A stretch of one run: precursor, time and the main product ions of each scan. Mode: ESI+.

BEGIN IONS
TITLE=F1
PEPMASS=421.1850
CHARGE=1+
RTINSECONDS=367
343.1544 999
403.1759 902
361.1632 766
329.1387 683
315.1588 639
325.1436 624
315.1231 616
377.1560 561
283.1312 538
357.1707 538
END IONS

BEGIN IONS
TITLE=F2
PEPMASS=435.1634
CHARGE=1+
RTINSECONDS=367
435.1588 999
357.1324 68
375.1449 63
357.1670 58
417.1957 55
315.1223 54
417.1454 53
329.1384 50
391.1739 48
297.1129 47
END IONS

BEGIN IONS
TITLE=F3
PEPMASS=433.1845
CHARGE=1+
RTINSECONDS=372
433.1891 999
355.1541 105
415.1727 97
373.1636 83
341.1384 64
327.1587 63
387.1812 61
383.1475 59
309.1487 59
313.1433 53
END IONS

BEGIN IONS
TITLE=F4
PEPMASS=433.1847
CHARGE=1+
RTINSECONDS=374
433.1895 999
373.1669 101
355.1556 95
415.1716 82
327.1610 72
313.1447 72
341.1400 62
309.1499 57
337.1453 57
401.1607 57
END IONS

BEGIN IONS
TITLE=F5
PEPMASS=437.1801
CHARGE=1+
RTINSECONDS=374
437.1827 999
299.1281 87
359.1503 87
419.1660 85
317.1393 71
405.1557 71
341.1389 69
377.1610 68
327.1234 66
313.1443 64
END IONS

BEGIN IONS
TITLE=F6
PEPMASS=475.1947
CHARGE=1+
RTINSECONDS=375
457.1788 999
443.1705 832
337.1430 650
397.1615 605
415.1758 601
383.1454 536
431.2113 534
323.1253 504
355.1537 482
457.2274 466
END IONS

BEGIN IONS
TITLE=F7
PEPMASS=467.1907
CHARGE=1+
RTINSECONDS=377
467.1971 999
329.1391 88
449.1828 73
357.1339 65
435.1688 65
371.1482 56
297.1116 55
389.1573 53
315.1241 50
343.1547 50
END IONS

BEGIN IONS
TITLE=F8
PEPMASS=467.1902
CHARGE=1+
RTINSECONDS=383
467.1962 999
389.1598 67
449.1802 65
435.1708 64
329.1394 64
423.1568 53
315.1242 52
343.1547 47
347.1512 46
357.1343 46
END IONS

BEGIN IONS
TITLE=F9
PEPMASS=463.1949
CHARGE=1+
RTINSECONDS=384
385.1659 999
445.1818 890
431.1720 666
325.1441 637
339.1596 593
419.1617 587
403.1756 578
367.1546 557
371.1519 537
413.1581 519
END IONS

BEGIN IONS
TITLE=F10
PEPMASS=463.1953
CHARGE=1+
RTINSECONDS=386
385.1639 999
325.1425 988
445.1846 912
431.1726 804
371.1499 765
403.1739 764
367.1532 762
357.1690 735
343.1541 670
339.1587 643
END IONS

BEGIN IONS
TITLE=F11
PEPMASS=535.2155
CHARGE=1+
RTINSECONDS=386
517.2057 999
503.1956 684
491.1873 562
429.1931 537
379.1540 504
165.0900 469
473.2174 465
207.1011 447
491.2318 441
503.1556 425
END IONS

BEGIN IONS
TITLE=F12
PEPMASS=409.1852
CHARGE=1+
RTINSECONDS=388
331.1540 999
317.1391 726
271.1319 629
391.1772 569
359.1473 555
313.1428 548
365.1556 542
285.1472 539
299.1275 535
349.1682 524
END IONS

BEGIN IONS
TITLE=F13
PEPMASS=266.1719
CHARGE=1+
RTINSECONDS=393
266.1718 999
238.1259 6
END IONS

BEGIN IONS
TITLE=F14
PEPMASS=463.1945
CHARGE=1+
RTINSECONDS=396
445.1816 999
431.1703 859
385.1649 799
325.1419 736
403.1742 722
357.1709 668
419.1589 666
339.1591 665
371.1498 633
419.2092 587
END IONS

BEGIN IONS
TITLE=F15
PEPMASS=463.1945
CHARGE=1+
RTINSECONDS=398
463.2002 999
445.1826 73
385.1616 49
431.1701 48
325.1411 44
343.1528 42
403.1751 39
339.1578 38
419.1596 38
389.1573 36
END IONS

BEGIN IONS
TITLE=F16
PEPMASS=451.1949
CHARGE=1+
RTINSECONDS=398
373.1662 999
313.1448 881
341.1399 843
391.1800 780
359.1516 764
433.1869 738
419.1741 631
345.1712 604
331.1555 582
355.1558 567
END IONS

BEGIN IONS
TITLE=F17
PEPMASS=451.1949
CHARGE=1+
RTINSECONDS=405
373.1635 999
313.1435 885
391.1765 885
433.1843 816
341.1390 813
419.1709 727
355.1537 626
331.1551 615
359.1493 586
299.1277 584
END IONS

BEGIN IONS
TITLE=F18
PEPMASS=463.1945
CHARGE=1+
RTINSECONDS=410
463.1993 999
445.1779 52
357.1689 45
431.1688 45
403.1746 44
339.1575 40
385.1638 40
325.1426 38
401.1927 38
371.1491 38
END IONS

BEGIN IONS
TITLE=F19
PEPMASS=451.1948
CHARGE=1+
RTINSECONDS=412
451.2005 999
313.1444 66
433.1833 61
419.1706 61
373.1642 58
355.1556 57
327.1596 56
391.1759 56
331.1554 51
359.1504 50
END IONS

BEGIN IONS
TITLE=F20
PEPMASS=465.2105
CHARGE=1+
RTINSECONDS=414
465.2144 999
387.1787 103
421.1811 92
433.1388 88
447.2065 86
369.1677 84
355.1578 79
373.1659 74
327.1601 73
341.1387 68
END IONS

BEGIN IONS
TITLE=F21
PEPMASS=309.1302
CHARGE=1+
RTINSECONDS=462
281.1541 999
249.1263 755
267.1361 675
231.1364 543
249.0904 513
263.1424 500
189.0905 473
189.1263 456
235.1471 448
291.1366 443
END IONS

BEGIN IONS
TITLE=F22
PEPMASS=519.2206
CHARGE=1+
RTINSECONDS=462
519.2194 999
502.1219 327
417.0330 106
501.2002 47
487.1899 44
346.9736 39
457.2198 35
475.2292 34
476.1104 26
217.1201 23
END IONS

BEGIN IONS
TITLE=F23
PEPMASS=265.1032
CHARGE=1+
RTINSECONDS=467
100.0751 999
265.1010 448
72.0439 91
END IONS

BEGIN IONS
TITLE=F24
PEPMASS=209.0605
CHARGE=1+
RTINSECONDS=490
209.0586 999
181.1003 5
END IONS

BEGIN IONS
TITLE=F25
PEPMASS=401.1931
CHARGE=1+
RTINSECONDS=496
401.1934 999
383.1835 51
341.1740 49
369.1684 41
357.2042 41
323.1631 38
341.1367 38
355.1918 37
309.1472 35
383.2229 33
END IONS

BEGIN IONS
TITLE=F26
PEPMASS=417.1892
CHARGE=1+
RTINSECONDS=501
417.1865 999
331.1541 91
285.1482 68
399.1811 59
353.1757 58
371.1866 50
339.1600 46
385.1609 45
357.1712 45
381.1682 43
END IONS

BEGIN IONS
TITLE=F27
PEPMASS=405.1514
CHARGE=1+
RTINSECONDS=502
405.1462 999
345.1699 65
313.1440 62
327.1597 57
387.2178 53
373.1636 52
327.1965 44
373.1996 40
299.1646 38
345.2065 37
END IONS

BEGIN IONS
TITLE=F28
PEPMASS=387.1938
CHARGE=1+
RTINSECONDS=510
331.1292 999
175.0147 141
275.0671 107
231.0773 80
327.1957 41
327.1595 38
83.0486 33
101.0593 28
369.2070 26
355.1533 25
END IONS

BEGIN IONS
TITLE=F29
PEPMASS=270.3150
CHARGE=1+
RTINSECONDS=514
270.3146 999
270.0456 646
270.1004 108
270.1354 51
270.1574 19
269.0343 8
END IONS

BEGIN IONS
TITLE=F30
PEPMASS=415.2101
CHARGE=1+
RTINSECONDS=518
119.0850 999
415.2133 609
355.1928 63
383.1813 49
327.1917 42
337.1812 39
369.2081 38
323.1655 34
397.2004 34
355.1539 30
END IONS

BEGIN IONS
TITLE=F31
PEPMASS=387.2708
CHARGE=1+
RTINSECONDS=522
387.2734 999
327.1960 30
369.2078 30
327.1601 29
355.1916 26
355.1538 21
309.1836 21
341.2136 20
341.1756 16
313.1437 15
END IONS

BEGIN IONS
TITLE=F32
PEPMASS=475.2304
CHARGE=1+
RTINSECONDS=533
475.2356 999
431.2357 40
443.2009 36
351.1942 26
139.0745 26
341.1736 26
383.1870 25
341.2092 25
351.1586 23
129.8291 22
END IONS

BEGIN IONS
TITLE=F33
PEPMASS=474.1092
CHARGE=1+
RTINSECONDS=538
415.0354 999
344.9753 934
91.0568 282
433.0461 125
474.1100 114
362.9856 55
326.9642 51
458.0780 48
367.9922 35
114.0730 32
END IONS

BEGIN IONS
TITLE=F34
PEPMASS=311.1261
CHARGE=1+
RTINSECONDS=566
142.9380 999
311.1276 809
255.1496 97
223.1233 79
160.9477 70
222.1203 38
251.1427 38
254.1467 35
293.1542 32
279.1030 30
END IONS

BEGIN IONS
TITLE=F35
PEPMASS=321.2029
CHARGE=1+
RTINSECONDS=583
321.2043 999
303.2311 44
173.1322 22
109.1011 22
165.0902 21
207.1348 21
123.0807 20
257.7497 20
313.0431 20
73.9210 20
END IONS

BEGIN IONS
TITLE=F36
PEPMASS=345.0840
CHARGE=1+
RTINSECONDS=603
345.0847 999
327.1606 28
271.1316 21
206.0082 19
227.0655 19
127.1248 18
172.8436 18
207.1724 18
58.9705 17
135.8247 17
END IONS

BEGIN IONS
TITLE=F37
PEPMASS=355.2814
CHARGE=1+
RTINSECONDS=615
355.2805 999
355.2443 330
354.3721 7
END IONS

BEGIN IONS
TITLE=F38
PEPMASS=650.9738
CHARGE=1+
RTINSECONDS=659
512.9860 999
514.9847 537
430.1093 373
415.0854 359
541.0533 274
489.1241 271
569.0474 229
433.0602 211
352.9349 204
345.0307 188
END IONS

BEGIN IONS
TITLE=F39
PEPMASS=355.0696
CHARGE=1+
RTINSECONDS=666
91.0568 999
355.0691 826
285.0088 790
303.0192 497
114.0728 362
268.9775 331
286.9881 310
73.0463 79
304.9983 61
339.0378 31
END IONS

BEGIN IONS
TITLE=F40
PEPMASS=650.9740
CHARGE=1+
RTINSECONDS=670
512.9869 999
514.9844 539
237.0896 454
349.1946 431
489.1202 332
276.9050 329
264.1487 303
352.9325 254
428.1151 204
430.1133 203
END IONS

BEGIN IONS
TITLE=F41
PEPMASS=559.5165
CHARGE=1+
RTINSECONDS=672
559.5234 999
471.4170 30
541.4272 16
501.3959 15
497.4372 13
371.1670 12
275.0257 8
194.1093 7
END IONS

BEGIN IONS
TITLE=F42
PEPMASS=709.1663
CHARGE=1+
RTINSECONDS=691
709.1649 999
255.7892 8
94.1285 8
675.4581 8
542.8172 8
362.1703 7
188.0554 7
525.2758 7
432.5092 7
427.6605 7
END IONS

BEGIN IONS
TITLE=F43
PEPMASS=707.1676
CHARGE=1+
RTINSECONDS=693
707.1661 999
454.2208 114
371.1599 111
580.3606 94
453.2201 76
152.8477 56
312.8717 55
287.2338 53
511.4013 52
525.4868 52
END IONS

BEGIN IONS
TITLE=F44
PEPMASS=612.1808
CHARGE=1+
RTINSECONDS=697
357.0669 999
355.0688 636
239.0941 562
91.0568 446
299.0608 407
356.0693 395
301.0581 344
167.0548 301
241.0912 272
375.0776 218
END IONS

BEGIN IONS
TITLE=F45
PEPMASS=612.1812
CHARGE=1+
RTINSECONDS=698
357.0668 999
355.0689 594
239.0943 547
91.0569 420
356.0697 396
299.0608 370
301.0583 319
167.0549 306
241.0913 234
375.0773 210
END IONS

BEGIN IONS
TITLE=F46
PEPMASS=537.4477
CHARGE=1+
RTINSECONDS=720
537.4468 999
282.2781 310
299.3045 100
281.2943 78
END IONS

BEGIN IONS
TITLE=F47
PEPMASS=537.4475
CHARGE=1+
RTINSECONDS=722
537.4468 999
282.2779 108
299.3046 31
281.2941 25
283.2818 13
300.3079 6
END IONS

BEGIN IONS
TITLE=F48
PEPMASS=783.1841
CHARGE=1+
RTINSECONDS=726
783.1828 999
153.9189 16
139.0434 16
324.9813 15
177.1749 15
108.9889 15
171.0005 13
528.7034 13
169.9939 13
50.9619 13
END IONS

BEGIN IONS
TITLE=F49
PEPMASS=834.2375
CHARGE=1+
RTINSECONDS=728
299.0604 999
239.0939 905
355.0685 721
167.0547 633
357.0666 565
359.0267 442
300.0609 409
301.0581 406
356.0691 368
91.0568 353
END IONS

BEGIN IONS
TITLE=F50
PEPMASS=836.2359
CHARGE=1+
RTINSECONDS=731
357.0664 999
301.0580 892
239.0938 852
299.0607 769
167.0547 589
361.0250 497
240.0949 460
300.0604 456
355.0679 453
241.0911 451
END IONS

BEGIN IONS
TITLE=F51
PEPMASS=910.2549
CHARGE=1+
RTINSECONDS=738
361.0253 999
239.0940 988
299.0603 592
167.0547 584
359.0279 581
360.0276 517
301.0593 504
241.0906 470
357.0661 446
225.0428 388
END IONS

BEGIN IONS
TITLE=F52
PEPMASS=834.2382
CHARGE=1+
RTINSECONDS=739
299.0612 999
239.0945 880
355.0692 830
357.0672 558
167.0551 554
301.0589 438
300.0616 419
356.0696 413
359.0276 411
91.0569 301
END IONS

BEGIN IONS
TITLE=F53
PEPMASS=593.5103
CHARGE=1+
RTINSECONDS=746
593.5099 999
310.3096 165
327.3359 35
309.3253 29
END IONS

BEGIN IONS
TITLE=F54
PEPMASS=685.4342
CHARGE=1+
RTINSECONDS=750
685.4339 999
670.4055 6
END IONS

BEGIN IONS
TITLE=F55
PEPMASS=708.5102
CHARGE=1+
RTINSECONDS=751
495.2629 999
551.3252 932
607.3936 361
227.2013 244
127.9252 68
212.9548 65
61.9702 64
628.0229 64
305.7841 64
264.8701 63
END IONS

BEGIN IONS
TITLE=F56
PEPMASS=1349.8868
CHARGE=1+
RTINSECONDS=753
686.4375 999
685.4338 551
687.4417 549
1217.5673 77
895.0309 61
1028.1573 61
1129.5087 60
727.4600 60
1303.6716 55
243.9538 55
END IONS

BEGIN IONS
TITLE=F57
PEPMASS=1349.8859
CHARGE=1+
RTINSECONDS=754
686.4357 999
687.4377 554
685.4301 438
727.4633 42
1152.9692 34
1141.8633 26
517.7803 26
728.4748 25
706.3909 25
1310.7151 25
END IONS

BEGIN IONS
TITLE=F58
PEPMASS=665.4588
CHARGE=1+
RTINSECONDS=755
497.2703 999
496.2671 754
553.3328 482
552.3290 199
440.2049 162
441.2068 139
495.2631 116
227.1998 72
228.2045 53
609.3960 53
END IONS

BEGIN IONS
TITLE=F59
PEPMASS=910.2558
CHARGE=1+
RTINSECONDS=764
361.0255 999
239.0941 769
167.0546 684
359.0276 632
299.0605 557
301.0575 555
241.0908 523
360.0275 497
357.0680 495
240.0951 390
END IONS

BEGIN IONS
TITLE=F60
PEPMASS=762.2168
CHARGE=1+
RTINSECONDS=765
301.0585 999
299.0613 730
361.0250 683
167.0549 666
300.0617 535
91.0569 420
239.0938 331
360.0270 304
359.0269 298
362.0258 291
END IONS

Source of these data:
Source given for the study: environmental samples
Acquired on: Q Exactive
Run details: setting: Station M, Pacific, deep water (>500 m); material: deep seawater dissolved organic matter
Dataset: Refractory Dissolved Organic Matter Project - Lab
